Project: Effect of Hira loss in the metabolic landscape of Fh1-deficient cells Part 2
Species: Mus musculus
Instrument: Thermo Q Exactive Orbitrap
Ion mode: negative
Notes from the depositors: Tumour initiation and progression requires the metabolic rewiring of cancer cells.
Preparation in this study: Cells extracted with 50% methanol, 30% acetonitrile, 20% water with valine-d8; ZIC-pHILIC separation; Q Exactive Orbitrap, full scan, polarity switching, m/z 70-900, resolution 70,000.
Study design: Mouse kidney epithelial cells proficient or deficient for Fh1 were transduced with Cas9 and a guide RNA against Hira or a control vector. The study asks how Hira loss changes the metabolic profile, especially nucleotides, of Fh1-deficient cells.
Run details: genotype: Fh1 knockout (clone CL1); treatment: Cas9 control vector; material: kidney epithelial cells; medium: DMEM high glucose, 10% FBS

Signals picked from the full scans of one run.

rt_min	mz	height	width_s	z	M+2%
7.43	232.094	1.5e5	30	-	-
7.43	443.166	1.2e5	16	-	-
7.43	476.142	1.0e5	29	-	-
7.43	331.150	9.1e4	6	-	-
7.43	652.169	8.6e4	10	-	-
7.43	172.830	8.3e4	6	-	-
7.45	293.010	1.5e5	19	-	-
7.45	111.009	7.5e4	13	-	-
7.47	279.099	1.3e5	26	-	-
7.47	217.065	1.1e5	14	-	-
7.47	509.069	1.0e5	28	-	-
7.47	216.997	1.0e5	16	-	-
7.47	311.114	7.7e4	15	-	-
7.47	594.211	7.6e4	8	-	-
7.47	295.007	7.4e4	10	-	-
7.49	215.041	7.0e5	20	-	-
7.49	215.019	3.5e5	17	-	-
7.49	139.007	2.4e5	33	-	-
7.49	361.008	2.1e5	21	-	-
7.49	427.131	1.5e5	24	-	-
7.49	252.066	1.4e5	24	-	-
7.49	205.053	1.3e5	15	-	-
7.49	244.119	1.1e5	31	-	-
7.49	399.097	1.1e5	19	-	-
7.49	215.116	1.1e5	14	-	-
7.49	355.940	9.2e4	11	-	-
7.49	211.040	7.9e4	18	-	-
7.51	215.064	3.2e5	13	-	-
7.51	178.054	2.4e5	39	-	-
7.51	215.072	1.2e5	9	-	-
7.51	156.043	1.2e5	23	-	-
7.51	217.061	1.1e5	11	-	-
7.51	377.149	1.1e5	17	-	-
7.51	278.044	7.3e4	14	-	-
7.53	449.114	8.4e5	28	1	42
7.53	391.155	6.8e5	19	1	-
7.53	246.110	4.9e5	29	1	-
7.53	215.000	3.3e5	21	-	-
7.53	205.083	2.0e5	36	-	-
7.53	347.138	1.8e5	26	-	-
7.53	318.010	1.4e5	15	-	-
7.53	368.117	1.3e5	11	-	-
7.53	565.030	8.8e4	9	-	-
7.53	660.202	7.6e4	7	-	-
7.53	422.159	7.6e4	39	-	-
7.56	283.030	8.2e5	25	-	-
7.56	319.007	4.2e5	20	1	40
7.56	215.047	3.3e5	25	-	-
7.56	441.081	3.2e5	19	-	-
7.56	441.169	2.9e5	45	-	-
7.56	168.078	2.8e5	29	-	-
7.56	242.115	2.1e5	28	-	-
7.56	282.034	2.0e5	24	-	-
7.56	242.104	1.3e5	23	-	-
7.56	202.084	9.2e4	36	-	-
7.56	174.077	9.0e4	7	-	-
7.56	349.135	7.7e4	11	-	-
7.56	181.029	7.3e4	7	-	-
7.58	306.077	7.7e5	35	1	-
7.58	196.074	5.0e5	20	-	-
7.58	361.141	4.2e5	16	1	-
7.58	146.082	3.6e5	19	-	-
7.58	329.153	2.9e5	48	-	-
7.58	328.169	2.1e5	19	-	-
7.58	419.177	1.7e5	34	-	-
7.58	175.072	1.5e5	29	-	-
7.58	265.148	1.2e5	33	-	-
7.58	245.114	1.1e5	15	-	-
7.58	119.050	9.1e4	21	-	-
7.58	228.047	7.7e4	11	-	-
7.58	172.993	7.4e4	8	-	-
7.58	222.044	7.3e4	30	-	-
7.60	273.101	6.0e5	34	1	36
7.60	417.180	4.7e5	26	-	-
7.60	73.030	4.6e5	31	-	-
7.60	162.041	3.3e5	33	-	-
7.60	201.088	2.9e5	26	-	-
7.60	198.072	1.9e5	12	-	-
7.60	250.050	1.5e5	35	-	-
7.60	96.966	1.3e5	14	-	-
7.60	443.079	1.1e5	11	-	-
7.60	316.140	1.0e5	34	-	-
7.60	96.960	9.9e4	21	-	-
7.62	170.102	2.5e5	31	-	-
7.62	295.984	2.1e5	26	-	-
7.62	253.999	1.4e5	24	-	-
7.62	297.981	1.4e5	28	-	-
7.62	181.063	1.2e5	19	-	-
7.62	99.970	1.0e5	41	-	-
7.62	243.087	7.9e4	9	-	-
7.64	208.935	8.3e5	30	-	-
7.64	188.093	6.7e5	35	-	-
7.64	247.061	6.2e5	43	-	-
7.64	145.062	3.0e5	23	-	-
7.64	180.075	1.8e5	21	-	-
7.64	209.934	9.3e4	26	-	-
7.64	241.094	8.8e4	11	-	-
7.64	108.902	8.5e4	29	-	-
7.66	205.075	4.6e5	30	1	37
7.66	174.947	3.2e5	21	-	-
7.66	163.040	2.0e5	26	-	-
7.66	332.060	1.0e5	11	-	-
7.66	330.919	7.9e4	23	-	-
7.68	210.932	2.9e5	34	-	-
7.68	418.184	1.4e5	20	-	-
7.70	96.922	2.5e5	33	-	-
7.70	226.109	2.2e5	33	1	-
7.72	118.051	2.9e5	26	-	-
7.74	98.974	1.5e5	33	-	-
7.74	312.909	1.0e5	18	-	-
7.74	252.942	9.6e4	21	-	-
7.74	307.167	8.0e4	25	-	-
7.76	83.025	1.1e5	13	-	-
7.76	109.041	7.5e4	14	-	-
7.79	132.946	6.7e5	23	-	-
7.79	249.058	2.2e5	43	-	-
7.79	134.943	2.2e5	30	-	-
7.79	78.959	1.6e5	30	-	-
7.79	198.954	1.0e5	28	-	-
7.81	160.842	1.7e5	8	-	-
7.81	218.103	1.5e5	10	-	-
7.81	289.070	1.3e5	21	-	-
7.81	96.960	9.1e4	11	-	-
7.81	164.039	8.8e4	8	-	-
7.81	132.067	7.4e4	19	-	-
7.83	286.912	1.1e5	26	-	-
7.83	172.958	1.0e5	24	-	-
7.85	216.056	1.3e5	11	-	-
7.87	193.013	8.1e5	14	-	-
7.87	114.031	4.4e5	15	-	-
7.87	195.010	2.6e5	14	-	-
7.87	130.889	2.2e5	42	-	-
7.87	97.004	2.0e5	14	-	-
7.89	106.041	1.2e5	5	-	-
7.89	158.034	9.8e4	13	-	-
7.95	128.892	2.0e5	42	-	-
7.97	165.034	5.6e5	19	-	-
7.97	346.891	9.0e4	30	-	-
7.99	105.019	3.1e5	21	-	-
8.04	96.979	8.0e4	6	-	-
8.06	462.991	7.5e4	8	-	-
8.10	135.030	9.1e5	10	-	-
8.12	129.056	3.6e5	54	-	-
8.12	840.004	8.1e4	18	-	-
8.14	73.029	3.2e5	8	-	-
8.16	116.035	3.1e5	41	-	-
8.16	354.986	7.8e4	21	-	-
8.18	217.057	3.5e5	25	-	-
8.18	142.973	3.5e5	25	-	-
8.18	195.976	3.3e5	20	-	-
8.18	303.980	1.3e5	16	-	-
8.21	217.037	4.8e5	23	-	-
8.21	193.979	2.8e5	18	-	-
8.21	70.946	2.4e5	23	-	-
8.21	87.973	1.9e5	25	-	-
8.21	301.983	1.7e5	19	-	-
8.21	217.066	1.0e5	14	-	-
8.21	149.024	8.6e4	13	-	-
8.23	356.983	9.1e4	21	-	-
8.25	376.119	6.3e5	14	1	-
8.25	116.035	3.5e5	5	-	-
8.25	217.034	1.1e5	13	-	-
8.25	271.147	7.9e4	37	-	-
8.25	216.959	7.5e4	14	-	-
8.27	102.020	2.4e5	39	-	-
8.27	125.946	1.1e5	18	-	-
8.27	217.079	1.0e5	20	-	-
8.27	288.877	1.0e5	36	-	-
8.27	96.960	7.8e4	6	-	-
8.29	183.082	8.4e5	38	1	-
8.29	328.485	8.2e4	6	-	-
8.29	130.040	7.6e4	15	-	-
8.29	74.940	7.5e4	18	-	-
8.29	319.241	7.5e4	16	-	-
8.31	112.986	3.2e5	41	-	-
8.31	197.973	1.9e5	24	-	-
8.31	248.979	1.4e5	16	-	-
8.31	286.880	1.4e5	34	-	-
8.31	144.970	1.2e5	21	-	-
8.31	836.010	9.1e4	15	-	-
8.31	166.009	8.6e4	16	-	-
8.33	105.019	4.7e5	26	-	-
8.33	140.976	3.7e5	21	-	-
8.33	72.943	2.9e5	26	-	-
8.33	164.012	2.7e5	18	-	-
8.33	89.970	1.5e5	16	-	-
8.33	246.982	9.0e4	14	-	-
8.33	250.976	8.3e4	21	-	-
8.33	123.949	7.9e4	25	-	-
8.35	146.046	2.0e5	40	-	-
8.35	112.999	1.8e5	45	-	-
8.35	132.030	1.5e5	10	-	-
8.35	144.030	1.2e5	19	-	-
8.37	87.009	6.4e5	97	-	-
8.37	88.004	5.5e5	33	-	-
8.37	139.985	4.2e5	8	-	-
8.37	115.004	2.9e5	39	-	-
8.37	158.082	2.2e5	48	-	-
8.37	202.084	1.9e5	8	-	-
8.37	197.093	1.8e5	30	-	-
